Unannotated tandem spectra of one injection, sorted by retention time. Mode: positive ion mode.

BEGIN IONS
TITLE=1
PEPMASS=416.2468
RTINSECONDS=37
119.0859 999
120.0890 479
135.0802 75
136.0838 32
117.0694 25
281.1378 23
133.0650 22
END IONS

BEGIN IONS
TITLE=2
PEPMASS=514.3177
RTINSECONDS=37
416.2139 999
415.2109 597
119.0849 210
120.0889 175
514.3123 92
135.0804 39
136.0849 28
281.1345 23
END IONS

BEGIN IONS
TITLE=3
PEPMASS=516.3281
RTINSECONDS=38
416.2126 999
415.2105 654
102.1279 411
516.3275 310
514.3171 158
514.1778 62
398.2035 39
416.3141 32
514.2941 31
119.0855 24
281.1365 24
282.1390 23
END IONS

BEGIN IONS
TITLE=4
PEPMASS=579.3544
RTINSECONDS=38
579.3495 999
558.4189 599
416.2146 312
541.3894 237
415.2095 224
516.3307 144
175.1311 77
233.1748 47
514.3141 46
514.1797 33
291.2176 25
349.2536 16
475.1409 15
454.1585 14
END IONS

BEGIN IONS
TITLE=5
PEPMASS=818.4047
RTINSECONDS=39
637.3901 999
415.2095 331
432.2358 180
616.4598 178
387.1811 72
818.4150 70
579.3456 51
119.0851 47
599.4316 44
404.2070 36
END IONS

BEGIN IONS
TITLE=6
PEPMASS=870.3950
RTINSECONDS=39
455.1678 999
456.1700 763
454.1699 372
453.1660 180
637.3887 117
415.2096 75
432.2369 38
END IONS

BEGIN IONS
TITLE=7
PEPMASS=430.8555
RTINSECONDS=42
133.0642 999
119.0840 505
135.0786 184
297.1305 115
415.2080 109
120.0864 76
129.0559 54
134.0692 47
279.1172 39
264.1256 38
413.2015 35
151.0784 34
157.1046 29
159.1144 22
END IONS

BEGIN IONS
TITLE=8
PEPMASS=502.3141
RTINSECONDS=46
437.1923 999
502.3141 931
88.1132 491
415.2108 21
END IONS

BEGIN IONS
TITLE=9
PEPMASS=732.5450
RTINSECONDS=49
732.5433 999
415.2102 156
715.5161 126
175.1320 42
233.1737 28
119.0854 23
291.2161 17
349.2567 12
407.2984 10
59.0516 8
281.1374 8
135.0804 8
437.1911 7
117.0911 7
END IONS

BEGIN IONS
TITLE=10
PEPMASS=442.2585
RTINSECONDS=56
442.2570 999
435.1559 501
119.0855 366
397.1992 263
263.1268 111
135.0799 54
418.2188 46
133.0640 32
247.1311 22
217.1204 17
159.1159 16
207.1009 15
117.0699 12
199.1112 10
END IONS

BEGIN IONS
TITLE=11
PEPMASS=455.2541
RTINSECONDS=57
442.2548 999
455.2515 364
397.1986 225
59.0626 164
435.1554 150
263.1269 74
END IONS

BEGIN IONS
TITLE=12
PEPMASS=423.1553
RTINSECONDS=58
423.1552 999
397.1996 184
337.2148 183
406.1647 104
397.3100 91
263.1277 84
350.1001 76
337.1085 43
397.2365 23
199.1095 22
135.0802 22
302.2167 22
293.0347 19
133.0642 19
END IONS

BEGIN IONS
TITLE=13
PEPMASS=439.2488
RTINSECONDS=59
423.1568 999
337.2133 104
119.0851 100
406.1647 80
397.2029 79
350.1016 54
397.3144 53
439.2491 37
423.2235 34
263.1280 31
346.0197 28
423.3244 21
261.1130 20
133.0627 20
END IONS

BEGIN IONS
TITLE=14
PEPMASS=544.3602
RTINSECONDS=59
423.1559 999
544.3611 656
439.1973 430
88.1122 198
397.1970 123
337.2114 97
350.1009 85
406.1614 80
439.2542 73
261.1091 52
263.1267 50
397.2655 47
439.3459 42
293.0293 29
END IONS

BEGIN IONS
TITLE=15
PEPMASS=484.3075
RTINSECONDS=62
484.3042 999
467.3686 499
431.3500 393
449.3603 323
403.3554 225
327.2015 211
413.3403 209
88.1129 175
467.3027 160
133.0858 60
389.3405 59
421.3664 36
395.3289 36
177.1122 35
END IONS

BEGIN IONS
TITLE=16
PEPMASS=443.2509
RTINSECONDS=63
372.3104 999
230.2477 678
443.2572 285
398.1983 176
337.1784 171
59.0615 161
263.1272 147
264.1305 142
299.2587 122
119.0841 107
341.0901 90
133.0622 87
355.1113 81
313.2344 78
END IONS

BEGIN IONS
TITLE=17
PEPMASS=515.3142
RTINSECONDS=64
460.2662 999
415.2099 701
515.3118 140
281.1379 105
135.0802 84
372.3095 74
59.0629 60
443.2584 36
119.0859 31
264.1299 27
398.1997 25
END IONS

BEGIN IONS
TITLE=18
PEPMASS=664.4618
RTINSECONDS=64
518.3214 999
664.4611 861
460.2665 405
415.2096 295
184.0730 251
515.3101 129
647.4343 117
500.3090 64
501.2126 57
133.0848 44
515.3641 37
277.2153 35
177.1101 34
501.2784 27
END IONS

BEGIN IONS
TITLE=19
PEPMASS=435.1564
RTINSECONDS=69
397.1979 999
419.1804 475
435.1529 379
207.1012 368
263.1252 304
274.2733 129
321.2343 78
145.0999 75
135.0768 69
199.1115 69
272.2556 55
133.0642 53
171.1152 45
301.1396 41
END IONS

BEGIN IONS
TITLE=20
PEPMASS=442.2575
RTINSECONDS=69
397.1978 999
263.1260 290
435.1538 267
419.1830 254
207.1000 158
442.2582 149
119.0846 128
135.0801 73
133.0645 51
199.1091 49
274.2726 46
301.1364 28
321.2432 27
171.1150 26
END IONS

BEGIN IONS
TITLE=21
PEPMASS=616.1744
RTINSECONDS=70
616.1742 999
397.1981 479
468.3060 266
263.1262 196
435.1570 159
184.0723 108
557.1589 99
419.1782 94
442.2535 86
207.0993 52
321.2405 41
468.3534 26
274.2740 24
450.2921 20
END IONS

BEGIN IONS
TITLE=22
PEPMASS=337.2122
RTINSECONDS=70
318.2998 999
256.2681 378
59.0632 356
256.2584 162
133.0658 122
337.2132 112
317.1097 108
256.2939 108
318.2350 96
247.2448 85
187.1077 83
317.2777 72
283.2616 45
300.2684 35
END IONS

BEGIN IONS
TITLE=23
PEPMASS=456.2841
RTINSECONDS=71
318.2980 999
59.0629 904
456.2860 897
423.3368 559
156.1377 340
256.2620 325
440.3551 263
283.1743 236
264.2309 234
337.2556 220
317.1131 171
60.0836 124
337.2138 117
246.2316 100
END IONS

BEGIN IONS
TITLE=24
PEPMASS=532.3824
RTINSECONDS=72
494.3218 999
532.3840 370
184.0728 320
473.2648 127
515.3604 118
456.2823 100
528.4050 76
455.2544 65
488.3562 65
318.2967 62
476.3099 60
133.0853 44
177.1119 43
511.4000 43
END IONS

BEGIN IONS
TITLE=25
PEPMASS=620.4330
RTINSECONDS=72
494.3213 999
576.4147 396
532.3860 378
620.4328 245
184.0728 164
559.3905 134
456.2862 95
476.3077 86
277.2163 76
515.3569 75
528.4046 74
318.3000 72
233.1887 66
473.2593 57
END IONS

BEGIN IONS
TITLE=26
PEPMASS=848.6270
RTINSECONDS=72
494.3221 999
532.3865 503
576.4039 438
848.6177 422
620.4326 326
559.3898 152
515.3605 140
473.2655 140
488.2954 105
277.2128 94
321.2441 90
476.3118 87
455.1662 80
318.2929 72
END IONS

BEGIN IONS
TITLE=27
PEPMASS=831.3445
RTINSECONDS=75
568.3366 999
544.3383 243
184.0723 224
435.1547 102
520.3349 80
550.3247 67
END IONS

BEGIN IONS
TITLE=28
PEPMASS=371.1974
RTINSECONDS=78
274.2724 999
371.1994 670
159.0195 208
279.1737 87
231.0993 85
215.0773 77
59.0639 72
256.2640 67
314.2113 65
249.1656 62
147.1174 59
342.2396 58
57.0733 51
175.1134 28
END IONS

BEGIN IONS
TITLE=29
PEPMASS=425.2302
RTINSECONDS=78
274.2732 999
371.1975 919
159.0197 297
133.0642 285
215.0815 150
249.1589 84
219.0786 78
147.1159 76
279.1736 66
261.1631 64
256.2643 64
342.0934 49
314.2866 47
165.0315 41
END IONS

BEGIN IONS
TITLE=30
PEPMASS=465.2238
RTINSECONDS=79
274.2729 999
371.1954 759
465.2231 570
425.3410 384
405.1635 252
159.0231 238
133.0637 194
291.1579 59
215.0845 50
448.1777 48
249.1634 45
135.0816 40
201.0982 32
314.2127 30
END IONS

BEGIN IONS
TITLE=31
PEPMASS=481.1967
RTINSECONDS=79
465.2236 999
371.1961 970
274.2738 966
481.1959 750
425.3411 455
405.1690 372
133.0658 230
342.2484 182
256.2643 164
279.1742 145
159.0199 144
291.1528 107
307.2641 83
309.1758 69
END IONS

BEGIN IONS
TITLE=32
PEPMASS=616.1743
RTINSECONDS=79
616.1744 999
542.3196 903
483.2460 451
586.4501 124
526.2897 105
557.1611 91
482.3238 82
542.4239 56
415.2523 40
526.3429 30
337.2736 29
481.2003 28
569.4257 27
371.1956 26
END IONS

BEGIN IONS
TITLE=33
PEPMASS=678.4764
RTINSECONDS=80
616.1746 999
542.3193 480
483.2474 225
678.4775 169
557.1594 151
618.1791 96
586.4532 85
676.2301 83
526.2875 71
482.3222 47
661.4520 34
526.3411 23
385.2740 21
542.4229 21
END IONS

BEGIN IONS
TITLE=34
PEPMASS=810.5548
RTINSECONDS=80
616.1752 999
542.3177 580
483.2464 300
678.4734 267
557.1635 218
810.5573 214
618.1808 202
676.2334 137
586.4482 80
526.2983 44
661.4548 43
482.3262 35
291.2296 33
498.1446 29
END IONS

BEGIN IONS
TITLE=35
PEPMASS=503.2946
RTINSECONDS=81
424.3408 999
494.3192 711
478.2982 629
337.2723 398
184.0717 356
503.2954 175
460.2807 171
362.2743 65
453.1510 61
476.3141 56
306.2792 49
478.3472 37
263.2316 33
485.2899 24
END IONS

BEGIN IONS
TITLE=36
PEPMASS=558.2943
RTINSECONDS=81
558.2938 999
494.3206 444
424.3410 423
478.3031 380
337.2727 181
499.2188 158
503.2935 135
184.0711 113
362.2761 56
104.1073 50
503.3667 41
460.2879 38
476.3064 36
485.2841 30
END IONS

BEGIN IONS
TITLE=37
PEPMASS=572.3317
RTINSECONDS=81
566.3192 999
507.2452 518
558.2931 316
572.3316 179
184.0728 137
494.3205 80
499.2186 67
478.2978 64
424.3390 61
337.2713 29
503.2928 29
END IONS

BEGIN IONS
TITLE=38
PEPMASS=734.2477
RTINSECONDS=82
616.1722 999
590.4225 657
582.2933 530
566.3174 448
590.3189 416
531.2448 232
572.3346 229
507.2452 210
558.2933 196
674.2266 173
573.4001 172
523.2188 120
676.2363 65
734.2478 58
END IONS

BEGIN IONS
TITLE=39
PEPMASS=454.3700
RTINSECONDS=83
454.3690 999
431.1682 943
283.1716 338
149.0195 210
149.0460 210
89.0591 201
133.0896 161
437.3386 120
437.3652 120
177.1110 114
147.1104 104
141.0924 102
133.0821 99
223.0604 86
END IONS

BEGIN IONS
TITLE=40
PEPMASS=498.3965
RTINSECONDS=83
431.1703 999
498.3946 805
133.0851 621
283.1737 553
454.3701 479
327.1985 290
437.3445 201
375.1177 186
239.1453 186
177.1101 149
454.1826 137
347.2627 120
454.1570 103
305.2144 84
END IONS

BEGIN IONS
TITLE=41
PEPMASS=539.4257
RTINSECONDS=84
520.3382 999
522.3446 825
184.0729 343
502.3279 144
185.0750 70
504.3293 47
186.0761 44
END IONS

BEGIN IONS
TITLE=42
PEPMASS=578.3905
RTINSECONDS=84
544.3375 999
520.3372 576
184.0725 172
560.2957 93
526.3264 72
578.3884 70
522.3452 65
561.2719 33
502.3299 30
451.1639 24
501.2187 23
485.2570 21
END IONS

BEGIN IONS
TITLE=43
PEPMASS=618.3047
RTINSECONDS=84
544.3370 999
520.3370 819
618.3077 190
184.0729 167
560.2946 113
578.3927 79
526.3248 75
522.3451 66
502.3309 61
451.1592 39
561.2750 34
485.2554 24
END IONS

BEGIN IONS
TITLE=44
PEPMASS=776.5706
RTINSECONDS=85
732.5436 999
776.5697 789
544.3372 272
520.3374 223
547.3304 153
618.3060 94
133.0855 77
591.3551 70
618.1760 47
177.1106 45
560.2944 27
526.3261 26
578.3925 25
558.2944 22
END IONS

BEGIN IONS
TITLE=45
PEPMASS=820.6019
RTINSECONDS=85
776.5682 999
732.5424 745
820.5945 710
544.3373 185
520.3395 147
591.3548 146
547.3312 117
542.3184 74
618.3078 63
635.3820 53
133.0851 52
177.1113 49
618.1782 33
578.3861 27
END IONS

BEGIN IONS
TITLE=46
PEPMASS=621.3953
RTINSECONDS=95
546.3536 999
621.3949 472
184.0729 114
528.3437 70
520.3362 27
END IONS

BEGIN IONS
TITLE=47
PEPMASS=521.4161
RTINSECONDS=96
517.3698 999
184.0731 132
185.0765 65
223.1684 65
384.3341 59
189.1244 53
503.3257 52
518.3414 42
163.1490 27
462.2670 26
104.1061 25
135.0812 25
384.2596 24
END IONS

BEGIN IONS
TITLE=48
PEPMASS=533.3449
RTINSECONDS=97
517.3678 999
521.3384 882
533.3408 365
184.0737 153
521.4256 119
447.3480 83
384.3313 81
464.2962 77
223.1703 68
464.3753 63
517.4074 62
189.1270 60
515.7326 59
518.3144 56
END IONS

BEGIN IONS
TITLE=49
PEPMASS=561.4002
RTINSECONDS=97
534.2927 999
561.3953 509
517.3716 229
475.2197 202
521.3409 193
533.3411 165
503.3273 21
END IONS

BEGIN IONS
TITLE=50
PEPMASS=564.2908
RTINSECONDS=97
534.2933 999
561.3953 957
517.3705 304
521.3436 235
533.3431 215
475.2207 197
547.2638 42
119.0851 39
503.3304 38
561.3135 34
521.4202 31
534.3665 26
518.3084 22
END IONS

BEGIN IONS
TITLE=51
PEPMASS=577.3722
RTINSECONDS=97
534.2903 999
561.3954 913
577.3696 494
517.3680 279
521.3355 204
533.3455 164
475.2205 145
547.2772 43
464.3631 30
133.0655 29
547.2498 27
518.3176 23
564.4109 21
END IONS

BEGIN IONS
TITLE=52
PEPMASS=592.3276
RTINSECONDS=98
561.3968 999
534.2935 993
577.3680 928
592.3334 408
521.3393 291
517.3673 276
533.3412 185
557.4606 164
475.2234 157
533.2610 127
547.2641 67
279.2334 41
119.0843 38
561.2997 33
END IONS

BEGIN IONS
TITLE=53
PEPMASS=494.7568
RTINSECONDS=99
468.3856 999
283.1734 844
400.3397 275
451.3601 192
133.0856 99
177.1118 94
195.1227 30
239.1454 29
468.3152 21
END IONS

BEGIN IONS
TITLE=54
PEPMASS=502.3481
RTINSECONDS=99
184.0732 999
496.3377 689
478.3263 161
502.3439 111
124.9995 78
313.2723 72
443.2736 28
419.2545 22
END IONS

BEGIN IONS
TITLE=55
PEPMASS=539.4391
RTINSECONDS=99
518.3179 999
459.2427 848
522.3519 452
184.0723 420
313.2740 59
512.4144 49
518.3715 34
504.3409 21
327.2012 20
END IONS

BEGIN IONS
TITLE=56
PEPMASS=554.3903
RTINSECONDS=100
496.3375 999
518.3180 403
459.2459 281
184.0720 268
522.3522 208
554.3890 95
478.3251 50
512.4171 26
313.2716 24
END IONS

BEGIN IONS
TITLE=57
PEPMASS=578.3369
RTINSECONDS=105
578.3442 999
557.2916 529
454.2918 345
119.0853 310
424.3625 288
574.3171 257
313.2726 248
407.3364 210
533.2902 139
237.1636 126
436.2825 113
423.2213 103
421.2015 97
574.3812 77
END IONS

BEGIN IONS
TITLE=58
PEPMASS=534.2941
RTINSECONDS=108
184.0730 999
510.3534 836
534.2924 806
363.3098 235
195.1228 202
380.3348 154
475.2214 110
445.2929 101
452.3950 94
104.1071 48
235.1477 42
331.1436 40
124.9992 36
239.1488 33
END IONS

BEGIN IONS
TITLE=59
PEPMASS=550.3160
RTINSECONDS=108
544.3365 999
485.2640 504
534.2947 131
510.3532 89
339.2918 47
119.0856 44
533.2888 37
550.3146 37
184.0733 25
363.3115 23
237.1638 20
146.9823 20
END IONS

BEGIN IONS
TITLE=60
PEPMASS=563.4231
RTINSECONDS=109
563.4261 999
544.3347 991
556.4396 547
485.2627 411
339.2488 270
371.2274 205
534.2949 115
510.3547 91
533.2875 76
556.2700 63
498.3445 61
539.4158 51
550.3268 44
339.2896 37
END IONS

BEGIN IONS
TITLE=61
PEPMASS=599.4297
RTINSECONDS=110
337.2038 999
599.4321 877
379.2509 317
319.1936 275
355.2140 47
360.2196 25
END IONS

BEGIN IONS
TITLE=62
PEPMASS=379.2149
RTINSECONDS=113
337.2038 999
341.2660 381
151.0955 312
319.1921 283
319.2847 134
298.2710 122
336.3183 116
355.2170 27
298.3430 21
341.0878 21
END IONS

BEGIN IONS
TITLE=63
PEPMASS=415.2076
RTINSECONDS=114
385.2917 999
337.2050 381
379.2514 358
325.2102 289
341.2631 113
319.1927 91
119.0846 90
379.2205 56
415.2016 46
298.2746 40
380.2495 39
360.2252 32
319.2843 28
336.3109 26
END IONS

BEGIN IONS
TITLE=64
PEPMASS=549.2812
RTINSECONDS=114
435.1683 999
229.0015 435
549.2850 258
385.2909 257
183.0410 206
491.3690 163
165.0308 140
379.2527 136
491.2274 113
59.0623 108
532.2767 74
379.1041 71
325.2104 66
437.1824 52
END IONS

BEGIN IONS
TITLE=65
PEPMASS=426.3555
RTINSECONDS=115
426.3573 999
239.1487 433
325.2139 412
424.3624 249
401.1985 209
149.0231 174
133.0854 162
407.3341 137
401.2680 83
409.3376 78
85.0287 75
167.0325 59
325.2480 57
322.2246 49
END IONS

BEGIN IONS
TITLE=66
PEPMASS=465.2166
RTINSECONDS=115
426.3558 999
235.1481 400
239.1466 380
325.2124 345
424.3588 325
407.3317 163
409.3360 157
331.1413 133
401.1970 123
220.1258 97
237.1620 91
119.0846 90
465.2168 87
131.0871 78
END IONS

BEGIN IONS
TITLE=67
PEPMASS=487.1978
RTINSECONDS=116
480.3404 999
426.3549 400
339.2857 211
487.1996 169
235.1460 139
239.1482 116
325.2111 104
424.3605 101
331.1418 80
184.0702 60
407.3383 59
401.1960 57
462.2911 56
219.0549 50
END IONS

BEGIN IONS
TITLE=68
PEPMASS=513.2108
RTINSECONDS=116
480.3416 999
457.1474 488
487.1978 368
426.3543 333
339.2888 231
487.3568 170
513.2086 128
424.3582 123
235.1451 122
325.2119 110
239.1485 80
407.3341 76
331.1455 61
219.0555 61
END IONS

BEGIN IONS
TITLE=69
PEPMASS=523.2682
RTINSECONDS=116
184.0732 999
504.3434 255
480.3414 102
505.3481 80
457.1473 67
185.0753 65
523.2751 61
339.2868 57
104.1072 46
487.1976 43
125.0001 39
59.0623 30
258.1103 29
426.3587 29
END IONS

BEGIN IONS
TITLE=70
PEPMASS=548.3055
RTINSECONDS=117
532.3350 999
522.3553 574
523.3568 493
473.2610 428
548.3060 154
531.2755 117
119.0861 94
184.0732 82
327.2896 75
505.3448 43
504.3445 41
146.9812 40
489.2335 25
END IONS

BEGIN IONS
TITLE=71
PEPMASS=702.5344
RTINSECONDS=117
570.4565 999
702.5350 614
371.2270 398
133.0860 96
503.3064 93
177.1115 66
553.4289 41
532.3347 29
327.2022 27
522.3492 23
283.1752 20
END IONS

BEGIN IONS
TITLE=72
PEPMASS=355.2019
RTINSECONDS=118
355.2032 999
159.0203 457
338.3423 115
215.0851 114
133.0665 72
163.9810 60
57.0721 53
57.0791 47
199.0658 44
177.0348 41
136.1140 36
161.1325 20
END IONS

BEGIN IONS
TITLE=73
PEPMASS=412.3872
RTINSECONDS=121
376.3168 999
59.0622 414
409.3341 225
409.3754 40
149.0237 40
151.0774 29
374.3237 26
59.0830 20
END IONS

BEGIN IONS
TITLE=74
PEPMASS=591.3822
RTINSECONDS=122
531.3840 999
591.3808 281
528.4351 177
482.4023 135
531.2709 101
283.1740 35
482.3604 32
329.2046 31
465.3736 30
531.1656 27
328.2028 23
END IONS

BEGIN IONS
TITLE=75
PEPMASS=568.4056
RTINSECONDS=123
510.3524 999
516.3617 348
353.1832 281
457.2892 245
184.0723 204
303.2308 120
353.3257 113
568.4022 93
348.2849 75
336.3012 56
492.3412 49
104.1068 40
327.2903 39
413.2643 32
END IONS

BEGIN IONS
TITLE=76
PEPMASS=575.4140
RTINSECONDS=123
510.3516 999
575.4078 653
516.3602 260
184.0719 211
353.1875 150
457.2873 107
568.4082 98
303.2319 83
353.3231 66
492.3423 48
348.2854 28
336.2969 26
568.3414 25
531.2715 21
END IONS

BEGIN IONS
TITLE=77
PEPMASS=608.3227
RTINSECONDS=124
576.3275 999
531.2711 644
608.3197 283
397.1996 96
263.1269 95
411.1785 52
575.4069 48
576.4159 45
119.0853 42
133.0638 24
307.1152 23
510.3523 22
492.2719 21
END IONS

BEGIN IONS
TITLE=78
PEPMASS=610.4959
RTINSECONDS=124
576.3282 999
608.3199 639
531.2705 628
548.3004 103
575.4623 94
397.1979 74
492.2730 73
576.4151 71
263.1250 70
575.4088 67
593.4695 53
557.4523 51
610.4975 42
489.2190 38
END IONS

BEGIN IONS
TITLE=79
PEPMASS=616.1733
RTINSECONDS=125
616.1747 999
576.3284 538
608.3231 376
531.2723 309
557.1616 149
575.4622 102
548.2999 88
593.4741 67
610.3258 60
492.2728 44
557.4544 41
576.4033 37
610.5058 34
575.4110 30
END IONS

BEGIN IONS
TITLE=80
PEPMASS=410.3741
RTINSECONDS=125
352.3231 999
59.0626 715
335.2941 698
410.3784 278
195.1747 101
137.1328 90
149.1334 82
131.0831 65
135.1201 50
58.9164 37
153.1302 36
299.2756 33
265.2115 31
223.2124 29
END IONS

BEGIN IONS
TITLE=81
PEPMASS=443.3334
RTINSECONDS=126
443.3338 999
239.1484 959
438.3774 732
421.3503 391
433.1516 176
133.0850 63
177.1107 52
352.3195 47
377.0906 38
195.1229 38
335.1747 23
321.0276 23
335.2913 20
END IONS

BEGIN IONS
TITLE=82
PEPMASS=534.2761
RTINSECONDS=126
532.3373 999
433.1539 614
473.2634 582
534.2737 314
377.0909 142
489.2161 115
532.2766 49
327.2898 49
321.0279 48
244.9967 22
END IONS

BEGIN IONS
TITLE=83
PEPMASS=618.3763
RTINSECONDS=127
618.3757 999
589.3254 845
531.2725 390
88.1133 266
548.3013 58
397.2002 29
263.1281 28
411.1797 17
END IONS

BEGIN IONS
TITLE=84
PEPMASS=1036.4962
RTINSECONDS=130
531.2737 999
548.2999 445
1036.5085 332
510.3543 69
397.2001 49
411.1790 28
119.0854 25
END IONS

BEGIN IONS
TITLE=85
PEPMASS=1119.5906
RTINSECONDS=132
589.3253 999
531.2722 316
1078.5619 171
548.2988 104
1119.5873 47
590.3289 29
END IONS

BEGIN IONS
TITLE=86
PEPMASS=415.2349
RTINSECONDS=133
399.3073 999
377.3262 115
195.1218 103
331.2166 99
313.2043 95
394.3530 65
END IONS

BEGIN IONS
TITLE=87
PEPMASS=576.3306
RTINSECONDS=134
553.2542 999
576.3297 503
531.2712 283
119.0855 157
263.1269 44
397.1974 41
133.0645 30
399.3077 21
END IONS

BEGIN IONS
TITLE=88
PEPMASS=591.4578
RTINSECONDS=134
576.3273 999
553.2525 922
531.2708 609
591.4566 566
59.0623 105
397.1996 86
263.1263 78
119.0856 65
339.2503 53
411.1772 46
133.0646 37
307.1177 22
END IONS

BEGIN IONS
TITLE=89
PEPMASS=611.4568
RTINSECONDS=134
591.4543 999
591.3304 933
576.3276 682
553.2527 611
551.4317 387
531.2703 371
331.2146 297
313.2029 272
339.2482 89
576.4653 63
397.2008 54
594.4714 54
611.4656 52
569.4409 51
END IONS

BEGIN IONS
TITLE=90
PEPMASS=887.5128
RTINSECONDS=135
399.3055 999
760.5712 953
591.4537 101
547.3297 97
591.3308 85
887.5099 70
576.3253 50
553.2514 44
551.4315 42
531.2698 40
611.4800 29
END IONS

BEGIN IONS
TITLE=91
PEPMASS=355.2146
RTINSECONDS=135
331.2138 999
313.2043 901
355.2144 169
295.1909 154
331.2357 150
295.2012 77
END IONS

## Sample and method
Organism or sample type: Homo sapiens
Material: plasma
Study: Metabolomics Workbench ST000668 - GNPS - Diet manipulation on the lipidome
